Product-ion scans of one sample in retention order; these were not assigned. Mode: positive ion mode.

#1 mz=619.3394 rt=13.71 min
1. 619.255=1
2. 619.276=3
3. 619.342=100
4. 619.404=2

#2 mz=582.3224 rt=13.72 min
1. 580.463=6
2. 582.320=100

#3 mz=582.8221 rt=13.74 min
1. 582.303=21
2. 582.819=100
3. 583.270=6

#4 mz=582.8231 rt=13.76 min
1. 582.311=41
2. 582.338=6
3. 582.816=100
4. 582.841=32
5. 583.308=8

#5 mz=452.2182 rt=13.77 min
1. 70.068=30
2. 91.055=12
3. 119.053=7
4. 151.069=52
5. 188.063=4
6. 302.147=100

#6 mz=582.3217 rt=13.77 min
1. 580.451=16
2. 580.492=3
3. 582.330=100

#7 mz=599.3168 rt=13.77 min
1. 116.075=3
2. 141.105=8
3. 156.087=6
4. 168.083=11
5. 173.094=25
6. 185.112=15
7. 196.067=3
8. 196.073=8
9. 209.004=3
10. 213.094=3
11. 251.998=4
12. 274.141=11
13. 378.109=5
14. 407.203=7
15. 425.205=2
16. 427.238=10
17. 430.114=7
18. 484.260=26
19. 515.154=11
20. 553.150=11
21. 558.162=36
22. 599.312=100

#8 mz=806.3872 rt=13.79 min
1. 70.064=6
2. 171.094=7
3. 229.144=8
4. 239.104=5
5. 295.137=14
6. 476.244=8
7. 494.225=100
8. 495.216=35
9. 495.240=34

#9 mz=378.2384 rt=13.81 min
1. 55.057=6
2. 72.083=17
3. 103.053=12
4. 120.081=100
5. 174.130=5
6. 219.145=88
7. 247.143=16

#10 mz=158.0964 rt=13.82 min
1. 51.027=7
2. 60.990=65
3. 72.988=100
4. 75.026=25
5. 88.982=37
6. 115.049=31
7. 116.060=21
8. 130.062=33
9. 142.067=12
10. 143.073=99

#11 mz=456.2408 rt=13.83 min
1. 105.069=9
2. 127.051=7
3. 131.087=5
4. 147.083=5
5. 173.135=17
6. 183.123=6
7. 243.114=7
8. 269.191=14
9. 281.189=44
10. 281.200=7
11. 299.187=11
12. 299.197=68
13. 299.211=11
14. 317.188=16
15. 317.213=99
16. 335.218=100

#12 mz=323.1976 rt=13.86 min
1. 86.097=13
2. 91.053=38
3. 118.070=7
4. 119.049=10
5. 127.885=5
6. 136.075=100
7. 160.133=33

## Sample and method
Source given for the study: vinegar
Mass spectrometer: Agilent 5977B,  TripleTOF5600
Run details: material: commercial vinegar
Data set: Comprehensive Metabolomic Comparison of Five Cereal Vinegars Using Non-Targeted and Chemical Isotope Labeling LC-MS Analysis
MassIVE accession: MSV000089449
